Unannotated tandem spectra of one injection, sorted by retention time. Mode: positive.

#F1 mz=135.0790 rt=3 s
83.0241=4
84.0320=12
93.0448=100
94.0526=66
95.0604=2
135.0791=58

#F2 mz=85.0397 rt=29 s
84.9598=14
85.0287=13
85.0398=100
85.0649=3
85.0761=2

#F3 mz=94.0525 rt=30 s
77.0294=3
80.0346=100
82.0140=24

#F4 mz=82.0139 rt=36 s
77.0294=6
79.0178=3
80.0346=100
82.0140=66

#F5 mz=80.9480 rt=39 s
79.0546=1
80.9481=100

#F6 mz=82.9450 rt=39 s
80.0347=2
82.9451=100

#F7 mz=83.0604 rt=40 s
80.0346=8
83.0605=100

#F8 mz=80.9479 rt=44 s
79.0544=4
80.9480=100

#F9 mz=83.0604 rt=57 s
80.0346=41
81.0332=6
83.0604=100

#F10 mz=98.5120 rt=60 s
79.0544=39
80.0499=30
80.0722=31
81.0337=88
81.0702=50
87.0043=100

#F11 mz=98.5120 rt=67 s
80.0491=20
81.0338=74
81.0704=30
87.0042=100

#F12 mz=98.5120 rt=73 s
81.0337=47
81.0699=23
82.0289=32
87.0041=100

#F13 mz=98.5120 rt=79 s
81.0337=82
81.0699=30
87.0041=100
97.0077=31

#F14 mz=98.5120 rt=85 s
79.0546=23
81.0338=100
87.0041=91
97.0078=40

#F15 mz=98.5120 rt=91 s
81.0337=82
81.0701=26
87.0041=100
97.0078=32

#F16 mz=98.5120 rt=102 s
81.0337=98
87.0043=100

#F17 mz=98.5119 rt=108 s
81.0336=65
81.0700=25
87.0041=100

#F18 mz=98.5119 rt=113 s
87.0040=100
96.0087=46

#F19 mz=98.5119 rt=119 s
81.0337=91
82.0288=53
84.0850=47
87.0042=100

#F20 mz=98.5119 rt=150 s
87.0039=100

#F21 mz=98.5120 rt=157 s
79.8782=39
81.0336=100
81.0697=41
82.0290=50

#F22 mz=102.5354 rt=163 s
79.0180=100
88.0232=51
97.0285=2

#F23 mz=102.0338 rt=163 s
79.0180=100
88.0232=61
97.0282=3

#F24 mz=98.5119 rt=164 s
81.0337=100
81.0698=55
82.0289=50

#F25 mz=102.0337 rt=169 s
79.0180=100
88.0232=62
97.0285=3

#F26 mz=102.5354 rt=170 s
79.0180=100
88.0232=48

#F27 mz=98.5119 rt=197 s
81.0334=100
81.0700=71
87.0042=51

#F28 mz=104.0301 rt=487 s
81.0145=100
85.9061=6
90.0196=70

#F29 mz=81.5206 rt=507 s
79.0181=9
79.0544=100

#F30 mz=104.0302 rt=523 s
81.0145=100
90.0195=64

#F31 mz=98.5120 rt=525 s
79.0546=100
81.8809=79
82.9568=84

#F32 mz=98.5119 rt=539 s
81.0697=100

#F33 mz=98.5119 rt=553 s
98.0605=29
98.0713=100
98.0963=11
98.9840=27

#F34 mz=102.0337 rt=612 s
79.0180=100
85.0285=3
88.0232=52

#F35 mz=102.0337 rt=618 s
79.0180=100
85.0284=3
88.0232=50
97.0283=5
102.0341=3

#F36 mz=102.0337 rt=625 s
79.0180=100
85.0282=6
88.0232=51

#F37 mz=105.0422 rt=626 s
77.0385=6
79.0546=7
95.0491=100
103.0540=3
105.0439=17

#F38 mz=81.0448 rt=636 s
79.0545=26
81.0449=100

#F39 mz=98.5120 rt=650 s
81.0449=100
82.0482=3
82.0653=5

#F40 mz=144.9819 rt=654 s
100.1121=70
103.9555=11
121.9661=100
144.9821=14

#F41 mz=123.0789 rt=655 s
81.0449=4
81.0700=5
82.0527=100
123.0797=23

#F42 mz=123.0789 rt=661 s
81.0449=3
81.0701=2
82.0527=100
123.0794=15

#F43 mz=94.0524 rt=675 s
79.0293=14
84.0319=16
94.0527=100

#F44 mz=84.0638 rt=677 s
81.8704=1
84.0639=100

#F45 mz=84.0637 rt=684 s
83.0606=4
84.0446=51
84.0560=62
84.0639=100
84.0808=18

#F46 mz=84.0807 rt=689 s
76.0144=4
84.0808=100

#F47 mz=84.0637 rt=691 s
81.0004=1
84.0639=100

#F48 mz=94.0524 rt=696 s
79.0291=15
84.0318=12
94.0526=100

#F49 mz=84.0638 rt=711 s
83.0606=4
84.0446=54
84.0560=64
84.0639=100
84.0809=20

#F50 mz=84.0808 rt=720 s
83.0605=4
84.0446=54
84.0560=59
84.0639=100
84.0808=28

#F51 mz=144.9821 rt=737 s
103.9556=10
121.9662=100
144.9822=14

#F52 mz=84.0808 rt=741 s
83.0606=5
84.0446=55
84.0561=57
84.0640=100
84.0809=22

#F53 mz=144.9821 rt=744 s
103.9556=11
121.9662=100
144.9822=14

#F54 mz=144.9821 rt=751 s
103.9556=11
121.9662=100
144.9821=15

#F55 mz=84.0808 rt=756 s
83.0606=4
84.0446=50
84.0561=61
84.0640=100
84.0808=20

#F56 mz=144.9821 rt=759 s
103.9556=10
121.9662=100
144.9823=13

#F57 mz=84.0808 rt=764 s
83.0607=4
84.0446=49
84.0560=62
84.0639=100
84.0809=23

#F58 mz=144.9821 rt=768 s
103.9556=10
121.9662=100
144.9822=14

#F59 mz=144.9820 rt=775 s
103.9555=11
121.9662=100
144.9821=13

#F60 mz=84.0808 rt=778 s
77.0493=4
84.0809=100

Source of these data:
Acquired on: Q Exactive
Method: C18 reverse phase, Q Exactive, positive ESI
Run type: pooled QC
Title: Lab ETNP 2017 and 2018
MassIVE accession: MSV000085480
